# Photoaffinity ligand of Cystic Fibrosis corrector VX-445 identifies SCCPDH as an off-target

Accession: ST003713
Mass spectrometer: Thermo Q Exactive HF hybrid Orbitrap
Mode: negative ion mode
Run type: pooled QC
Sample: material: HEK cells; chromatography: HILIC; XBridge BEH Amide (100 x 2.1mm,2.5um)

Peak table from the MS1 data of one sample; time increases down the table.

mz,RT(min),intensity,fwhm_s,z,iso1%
188.981,7.07,4.2e4,9,-,-
472.064,7.07,3.9e4,3,-,-
252.994,7.07,3.7e4,8,-,-
497.172,7.07,3.0e4,4,-,-
193.907,7.08,3.1e4,5,-,-
371.066,7.08,8.1e4,4,1,10
190.951,7.08,6.8e4,4,-,-
334.970,7.08,5.6e4,4,-,-
170.987,7.08,4.3e4,18,-,-
285.000,7.08,4.0e4,8,-,-
251.913,7.09,7.2e4,5,-,-
302.052,7.09,6.4e4,7,1,16
210.910,7.09,5.7e4,5,-,-
483.058,7.09,3.5e4,3,-,-
367.003,7.09,2.6e4,11,-,-
334.997,7.09,2.5e4,9,-,-
356.952,7.10,8.2e4,4,-,-
208.962,7.10,2.7e4,7,-,-
244.959,7.11,1.7e5,6,-,-
468.945,7.11,3.6e4,4,-,-
490.927,7.11,3.5e4,4,-,-
178.972,7.12,8.5e4,9,-,-
378.934,7.12,5.8e4,5,-,-
312.947,7.12,3.4e4,6,-,-
217.119,7.13,3.0e4,7,-,-
230.944,7.14,3.0e4,9,-,-
268.942,7.15,2.5e4,7,-,-
346.993,7.16,3.9e4,6,-,-
434.214,7.18,3.2e4,6,1,17
373.209,7.19,1.2e5,6,1,17
127.050,7.23,7.3e4,5,-,-
96.969,7.27,1.2e5,17,-,-
192.033,7.27,5.9e4,6,-,-
347.075,7.28,4.7e4,5,-,-
203.028,7.28,2.1e5,2,-,-
374.094,7.28,6.8e4,4,1,17
171.077,7.28,2.7e4,6,-,-
146.965,7.28,6.9e4,10,-,-
231.098,7.29,1.5e5,5,1,9
430.156,7.29,1.1e5,4,1,18
238.010,7.29,8.2e4,10,-,-
215.103,7.29,6.1e4,5,-,-
252.025,7.30,7.8e4,8,-,-
230.043,7.30,4.1e4,6,-,-
468.119,7.30,3.9e4,8,-,-
412.087,7.30,2.5e4,6,-,-
178.006,7.30,2.5e4,11,-,-
176.009,7.31,7.1e4,11,-,-
259.979,7.31,6.1e4,7,1,22
226.994,7.31,3.2e4,17,-,-
387.026,7.31,2.8e4,14,-,-
200.973,7.31,2.8e4,11,-,-
468.199,7.31,2.4e4,4,-,-
78.959,7.31,1.7e5,10,-,-
290.021,7.31,8.3e4,7,1,11
216.027,7.31,4.3e4,9,-,-
159.077,7.31,4.1e4,4,-,-
136.862,7.31,3.2e4,16,-,-
259.982,7.31,3.1e4,7,-,-
305.023,7.31,2.5e4,13,-,-
399.010,7.31,2.4e4,15,-,-
185.006,7.32,4.5e4,13,-,-
373.010,7.32,3.6e4,17,-,-
130.992,7.32,3.4e4,17,-,-
337.034,7.32,3.2e4,7,-,-
478.074,7.32,2.7e4,6,-,-
286.026,7.32,2.7e4,6,-,-
96.969,7.32,1.7e5,7,-,-
327.078,7.32,1.0e5,9,-,-
237.109,7.32,8.5e4,5,-,-
72.009,7.32,5.8e4,7,-,-
119.047,7.32,5.6e4,6,-,-
332.032,7.32,4.3e4,6,-,-
327.005,7.32,3.7e4,8,-,-
304.984,7.32,3.1e4,7,-,-
91.030,7.32,2.8e4,47,-,-
378.037,7.32,1.3e5,6,-,-
400.131,7.32,5.9e4,7,1,19
410.087,7.32,4.5e4,6,-,-
256.985,7.32,4.1e4,6,-,-
135.029,7.33,2.4e5,4,-,-
116.928,7.33,1.9e5,5,-,-
245.095,7.33,6.6e4,5,-,-
100.933,7.33,5.8e4,17,-,-
323.013,7.33,3.6e4,15,-,-
355.020,7.33,3.5e4,14,-,-
275.065,7.33,3.1e4,6,-,-
202.997,7.33,9.8e4,14,-,-
304.078,7.34,8.2e4,4,1,12
209.004,7.34,3.2e4,14,-,-
149.045,7.34,3.0e4,7,-,-
379.050,7.34,2.5e4,8,-,-
147.029,7.34,2.9e4,12,-,-
299.016,7.35,2.6e4,13,-,-
192.989,7.35,2.5e4,17,-,-
173.092,7.35,2.2e5,4,1,8
317.007,7.35,3.2e4,16,-,-
72.993,7.35,2.7e4,12,-,-
110.984,7.35,1.3e5,5,-,-
152.996,7.35,3.3e4,18,-,-
433.011,7.35,2.7e4,14,-,-
182.056,7.35,2.5e4,6,-,-
367.003,7.35,2.4e4,18,-,-
144.991,7.36,4.6e4,15,-,-
291.029,7.36,2.8e4,6,-,-
903.967,7.37,5.9e4,6,2,77
142.050,7.37,3.7e4,6,-,-
358.135,7.37,2.1e5,5,1,14
401.005,7.37,2.5e4,15,-,-
259.001,7.38,4.8e4,14,-,-
241.010,7.38,4.0e4,14,-,-
128.996,7.38,2.7e4,14,-,-
383.015,7.38,2.6e4,16,-,-
239.077,7.38,5.9e4,6,-,-
146.987,7.38,3.2e4,19,-,-
308.998,7.38,3.1e4,17,-,-
351.008,7.38,2.9e4,17,-,-
116.071,7.38,2.9e4,6,-,-
903.465,7.39,6.3e4,6,-,-
301.102,7.39,2.8e4,4,-,-
302.073,7.39,1.1e5,6,-,-
203.103,7.39,4.3e4,7,-,-
118.053,7.39,3.6e4,5,-,-
341.004,7.39,3.7e4,23,-,-
390.870,7.40,2.8e4,15,-,-
275.054,7.40,2.3e5,6,-,-
186.038,7.40,1.9e5,14,-,-
277.051,7.41,6.4e4,6,-,-
127.000,7.41,2.7e4,13,-,-
254.026,7.42,2.6e4,5,-,-
243.098,7.42,1.6e5,5,1,12
187.941,7.42,1.3e5,10,-,-
105.019,7.42,2.9e4,12,-,-
115.003,7.43,8.3e4,13,-,-
349.013,7.43,2.9e4,15,-,-
229.937,7.43,2.7e4,14,-,-
260.958,7.43,9.7e4,4,-,-
232.931,7.43,5.6e4,14,-,-
94.995,7.43,4.9e4,21,-,-
194.988,7.43,3.1e4,17,-,-
74.025,7.44,2.0e5,3,-,-
187.941,7.44,1.3e5,4,-,-
216.087,7.44,3.7e4,7,-,-
176.997,7.44,3.4e4,15,-,-
321.049,7.45,8.9e4,5,1,12
191.019,7.45,3.9e4,12,-,-
220.987,7.45,3.5e4,15,-,-
217.012,7.45,2.7e4,14,-,-
235.003,7.45,4.7e4,14,-,-
138.984,7.46,1.8e5,8,-,-
267.010,7.46,4.1e4,15,-,-
347.075,7.46,3.3e4,4,-,-
188.981,7.46,3.2e4,17,-,-
285.000,7.46,3.1e4,16,-,-
374.094,7.46,3.9e4,5,-,-
410.032,7.47,6.0e4,9,1,17
110.024,7.47,4.8e4,7,-,-
219.955,7.47,3.4e4,6,-,-
252.994,7.47,2.7e4,16,-,-
364.026,7.48,4.3e4,6,-,-
240.051,7.49,8.0e4,7,-,-
462.003,7.49,2.8e4,12,-,-
663.115,7.50,3.9e4,6,1,23
153.000,7.51,3.7e4,9,-,-
440.021,7.51,3.4e4,9,-,-
290.088,7.53,4.0e4,8,-,-
194.012,7.53,3.7e4,5,-,-
211.001,7.59,3.5e4,6,-,-
229.083,7.61,3.5e4,6,-,-
95.025,7.64,2.7e4,98,-,-
136.862,7.64,2.6e4,13,-,-
146.965,7.66,4.6e4,9,-,-
455.102,7.70,2.5e4,4,-,-
387.114,7.71,1.3e5,5,1,15
341.109,7.71,3.7e4,5,-,-
377.085,7.71,5.2e4,4,-,-
213.049,7.71,1.2e5,4,-,-
404.104,7.72,6.7e4,4,1,15
487.178,7.73,1.0e5,3,1,22
265.021,7.73,4.5e4,3,-,-
230.039,7.73,3.6e4,3,-,-
331.995,7.73,3.5e4,4,-,-
164.038,7.73,3.7e4,4,-,-
481.164,7.73,2.8e4,2,-,-
381.100,7.73,2.6e4,2,-,-
313.113,7.74,1.6e5,3,1,12
432.059,7.74,2.5e4,3,-,-
135.029,7.74,1.4e5,7,-,-
291.131,7.74,5.0e4,3,-,-
243.038,7.74,2.6e4,4,-,-
336.079,7.75,6.2e4,3,-,-
109.040,7.75,4.5e4,19,-,-
314.097,7.75,1.6e5,3,1,10
106.040,7.75,7.7e4,1,-,-
101.072,7.75,2.9e4,5,-,-
128.054,7.75,2.8e4,4,-,-
201.087,7.75,2.6e4,6,-,-
96.969,7.77,2.4e5,4,-,-
488.162,7.77,1.1e5,3,1,22
346.034,7.77,4.5e4,4,-,-
